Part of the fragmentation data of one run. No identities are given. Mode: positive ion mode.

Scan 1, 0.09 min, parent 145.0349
84.960 = 165; 97.008 = 81; 104.008 = 45
121.966 = 165; 122.019 = 1000

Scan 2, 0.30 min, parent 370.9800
120.966 = 40; 132.077 = 41; 166.002 = 66
184.013 = 149; 272.970 = 143; 273.005 = 517
290.926 = 96; 290.980 = 95; 291.016 = 1000

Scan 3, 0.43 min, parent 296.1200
108.011 = 65; 126.022 = 57; 137.046 = 1000
152.037 = 171; 168.032 = 250; 180.032 = 289

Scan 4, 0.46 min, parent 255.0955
70.039 = 54; 124.836 = 48; 126.023 = 64
130.050 = 110; 153.041 = 66; 162.890 = 44
210.076 = 70; 232.927 = 56; 255.096 = 1000

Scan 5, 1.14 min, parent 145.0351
84.960 = 178; 97.008 = 68; 104.009 = 48
121.966 = 75; 122.019 = 1000

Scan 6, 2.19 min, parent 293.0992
57.005 = 52; 60.004 = 51; 75.948 = 61
123.117 = 72; 126.022 = 59; 202.107 = 142
274.110 = 93; 293.099 = 1000

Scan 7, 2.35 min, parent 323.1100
58.994 = 48; 84.921 = 47; 86.096 = 45
104.106 = 54; 130.840 = 46; 137.046 = 112
165.097 = 45; 277.806 = 46; 308.236 = 45
323.109 = 1000

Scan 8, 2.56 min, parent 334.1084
126.021 = 136; 130.977 = 102; 186.110 = 80
230.154 = 182; 316.124 = 105; 334.106 = 1000

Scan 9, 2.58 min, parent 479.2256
86.096 = 104; 91.909 = 72; 104.107 = 97
129.102 = 74; 184.073 = 138; 391.918 = 89
479.227 = 1000

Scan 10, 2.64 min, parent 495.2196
86.097 = 45; 184.073 = 190; 315.309 = 42
495.221 = 1000

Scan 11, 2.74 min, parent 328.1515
54.934 = 50; 58.916 = 45; 137.046 = 61
137.999 = 44; 139.004 = 49; 218.128 = 59
255.087 = 424; 267.836 = 58; 273.098 = 1000
274.099 = 55; 286.129 = 117; 296.159 = 201
301.024 = 63; 311.127 = 88; 328.151 = 981

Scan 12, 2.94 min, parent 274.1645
134.157 = 414; 193.148 = 497; 232.927 = 1000

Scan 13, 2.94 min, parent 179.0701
55.018 = 163; 56.965 = 102; 58.066 = 129
70.065 = 114; 79.054 = 80; 81.070 = 178
85.028 = 149; 91.054 = 358; 96.937 = 77
105.070 = 557; 107.049 = 127; 108.012 = 102
109.065 = 437; 117.070 = 92; 119.049 = 968
119.086 = 309; 123.043 = 102; 133.064 = 976
133.101 = 158; 137.060 = 572; 137.097 = 86
151.076 = 540; 155.974 = 424; 161.059 = 325
161.096 = 104; 174.985 = 523; 179.068 = 1000

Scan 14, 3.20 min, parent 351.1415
85.028 = 27; 86.096 = 57; 90.977 = 56
104.107 = 75; 113.060 = 61; 137.070 = 31
184.074 = 34; 351.141 = 1000

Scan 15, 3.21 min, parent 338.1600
138.022 = 1000; 152.036 = 47; 288.128 = 43
306.136 = 176

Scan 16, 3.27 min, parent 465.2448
66.923 = 25; 72.081 = 59; 104.107 = 51
129.102 = 41; 168.096 = 30; 452.778 = 32
465.248 = 1000

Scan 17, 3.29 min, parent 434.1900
76.022 = 134; 99.080 = 99; 127.112 = 120
159.084 = 1000; 162.021 = 191; 179.048 = 314
202.126 = 140; 214.124 = 80; 287.142 = 515
367.989 = 76

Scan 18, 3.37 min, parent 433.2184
79.054 = 23; 95.011 = 24; 127.941 = 24
152.158 = 25; 354.812 = 27; 433.221 = 1000

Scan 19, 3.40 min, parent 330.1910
77.973 = 53; 136.062 = 1000; 137.046 = 123
164.116 = 56; 330.192 = 578

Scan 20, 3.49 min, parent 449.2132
104.107 = 116; 184.073 = 125; 449.212 = 1000

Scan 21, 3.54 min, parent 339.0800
69.896 = 62; 96.911 = 54; 136.038 = 77
154.061 = 90; 155.068 = 251; 156.077 = 242
184.073 = 74; 280.133 = 68; 339.076 = 1000

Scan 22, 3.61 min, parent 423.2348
51.080 = 48; 86.096 = 103; 92.899 = 57
107.049 = 96; 365.039 = 64; 423.240 = 1000

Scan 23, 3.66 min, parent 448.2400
66.848 = 67; 76.812 = 72; 81.070 = 79
90.383 = 75; 173.560 = 81; 240.550 = 81
448.244 = 1000

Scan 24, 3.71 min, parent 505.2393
70.065 = 87; 81.070 = 67; 84.080 = 78
104.107 = 107; 219.948 = 72; 308.093 = 75
464.542 = 76; 505.243 = 1000

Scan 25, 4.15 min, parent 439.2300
87.115 = 51; 93.070 = 71; 99.119 = 53
103.892 = 50; 104.107 = 49; 152.038 = 100
249.886 = 43; 303.082 = 54; 345.674 = 53
393.302 = 59; 421.220 = 60; 439.228 = 1000

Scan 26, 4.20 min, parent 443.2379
229.074 = 488; 243.091 = 51; 247.086 = 215
269.106 = 360; 279.044 = 44; 287.117 = 59
333.172 = 201; 351.184 = 379; 369.194 = 1000
370.197 = 52; 387.205 = 192; 425.248 = 61

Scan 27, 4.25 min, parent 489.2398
104.107 = 30; 137.045 = 38; 229.074 = 399
247.086 = 62; 309.870 = 35; 333.173 = 60
347.650 = 32; 351.184 = 62; 369.194 = 714
443.232 = 47; 489.246 = 1000

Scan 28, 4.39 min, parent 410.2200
229.074 = 285; 241.110 = 45; 247.085 = 101
251.095 = 67; 269.105 = 192; 333.172 = 223
351.183 = 214; 369.194 = 1000; 370.196 = 120
387.204 = 353

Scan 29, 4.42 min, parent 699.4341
229.074 = 98; 269.105 = 110; 333.173 = 69
351.183 = 83; 369.194 = 1000; 370.197 = 94
387.205 = 170

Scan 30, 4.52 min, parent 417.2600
57.034 = 495; 67.055 = 351; 79.054 = 273
81.070 = 431; 91.054 = 350; 93.070 = 532
95.086 = 543; 97.064 = 299; 105.070 = 666
117.070 = 476; 121.101 = 325; 129.070 = 313
131.085 = 1000; 143.086 = 437; 145.063 = 290
147.117 = 436; 149.846 = 330; 157.101 = 352
161.096 = 366; 183.116 = 353; 218.209 = 319
235.148 = 339; 330.078 = 343

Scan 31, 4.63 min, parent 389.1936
79.054 = 70; 95.086 = 59; 109.064 = 58
111.044 = 64; 119.086 = 66; 123.081 = 59
195.244 = 53; 389.193 = 1000

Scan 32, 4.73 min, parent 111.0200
55.055 = 55; 69.934 = 44; 70.942 = 286
70.958 = 66; 77.999 = 63; 87.004 = 376
88.004 = 1000; 88.952 = 100; 89.002 = 265
97.009 = 416; 98.007 = 84

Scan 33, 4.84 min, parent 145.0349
84.960 = 55; 97.008 = 62; 121.966 = 183
122.019 = 1000

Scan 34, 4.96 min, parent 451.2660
83.049 = 34; 132.036 = 35; 155.067 = 33
184.073 = 37; 251.056 = 48; 305.103 = 131
313.165 = 33; 331.129 = 59; 339.029 = 61
395.094 = 65; 451.265 = 1000

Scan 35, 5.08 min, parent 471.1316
56.965 = 67; 84.911 = 42; 98.975 = 728
105.070 = 51; 116.986 = 269; 124.991 = 507
143.001 = 1000; 161.012 = 486; 184.073 = 45
185.012 = 791; 203.022 = 153; 219.033 = 76
229.076 = 42; 237.043 = 218; 239.094 = 40
245.049 = 121; 251.060 = 43; 257.105 = 44
263.060 = 172; 281.068 = 49; 351.073 = 70
351.183 = 66; 369.195 = 60; 425.128 = 235
443.140 = 279; 471.133 = 424

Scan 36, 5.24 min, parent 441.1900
67.055 = 44; 72.937 = 60; 134.095 = 44
242.157 = 49; 243.030 = 72; 245.047 = 1000
259.060 = 77; 267.067 = 249; 285.078 = 185
301.072 = 99; 303.086 = 47; 349.146 = 256
350.147 = 73; 367.156 = 98; 441.184 = 67

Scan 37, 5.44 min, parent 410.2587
52.042 = 15; 54.950 = 14; 91.914 = 21
222.832 = 21; 269.136 = 98; 270.139 = 23
410.259 = 1000

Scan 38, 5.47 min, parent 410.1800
50.019 = 43; 123.115 = 52; 138.031 = 66
189.006 = 57; 365.237 = 56; 370.259 = 65
410.178 = 1000

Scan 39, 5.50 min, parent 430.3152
81.970 = 686; 113.025 = 606; 188.772 = 677
194.118 = 663; 195.237 = 749; 293.212 = 1000
337.181 = 776

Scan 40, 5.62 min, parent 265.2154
55.055 = 69; 57.070 = 237; 67.055 = 905
69.070 = 82; 72.937 = 73; 81.070 = 1000
87.971 = 67; 88.039 = 64; 93.070 = 127
95.086 = 664; 99.080 = 103; 107.085 = 78
109.101 = 389; 116.046 = 65; 121.101 = 66
123.116 = 317; 133.101 = 66; 135.117 = 105
137.132 = 72; 143.100 = 73; 147.117 = 66
159.117 = 75; 163.111 = 69; 181.101 = 128
195.116 = 244; 243.090 = 143; 247.205 = 74
265.218 = 712

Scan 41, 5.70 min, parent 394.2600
81.070 = 62; 121.101 = 77; 124.840 = 72
131.085 = 60; 209.168 = 70; 248.284 = 83
293.010 = 68; 356.072 = 69; 394.265 = 1000

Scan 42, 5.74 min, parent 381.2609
381.207 = 101; 381.261 = 1000

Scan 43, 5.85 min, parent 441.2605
55.064 = 30; 60.082 = 34; 86.096 = 48
92.951 = 38; 172.065 = 36; 184.074 = 173
431.974 = 39; 441.262 = 1000

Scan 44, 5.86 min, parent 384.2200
184.073 = 235; 216.187 = 65; 268.794 = 62
384.223 = 1000

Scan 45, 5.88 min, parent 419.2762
58.014 = 31; 60.075 = 25; 70.007 = 31
78.044 = 33; 94.913 = 35; 95.086 = 45
132.123 = 32; 149.807 = 34; 184.073 = 142
392.434 = 38; 415.917 = 40; 419.278 = 1000

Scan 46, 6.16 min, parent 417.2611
85.122 = 52; 98.971 = 44; 184.073 = 189
266.869 = 59; 417.260 = 1000

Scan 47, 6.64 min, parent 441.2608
58.006 = 53; 83.050 = 59; 86.096 = 160
143.186 = 60; 184.072 = 478; 199.089 = 77
441.261 = 1000

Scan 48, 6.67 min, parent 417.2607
62.001 = 26; 95.086 = 34; 184.074 = 217
192.974 = 36; 417.261 = 1000

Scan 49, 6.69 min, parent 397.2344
67.018 = 25; 67.025 = 24; 80.082 = 26
91.055 = 22; 93.070 = 25; 103.004 = 24
111.117 = 24; 121.100 = 27; 157.181 = 28
184.073 = 45; 397.234 = 1000

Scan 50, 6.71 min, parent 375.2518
67.917 = 54; 74.952 = 49; 100.047 = 57
117.118 = 63; 129.054 = 88; 129.852 = 53
137.046 = 508; 327.401 = 64; 335.165 = 130
375.248 = 1000

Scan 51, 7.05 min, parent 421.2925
57.070 = 73; 119.879 = 38; 155.010 = 254
158.880 = 38; 184.073 = 215; 208.092 = 50
214.179 = 43; 242.722 = 39; 352.975 = 37
421.292 = 1000

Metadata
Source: Mus musculus
MS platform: Q Exactive
Study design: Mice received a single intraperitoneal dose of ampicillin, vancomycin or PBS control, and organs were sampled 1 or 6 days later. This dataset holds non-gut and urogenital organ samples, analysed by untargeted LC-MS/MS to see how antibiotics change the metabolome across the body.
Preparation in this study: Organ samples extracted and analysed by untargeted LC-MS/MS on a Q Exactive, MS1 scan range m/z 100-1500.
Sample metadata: sex: female; material: heart
Dataset: ABX 3D Mouse Plates 22-28
Repository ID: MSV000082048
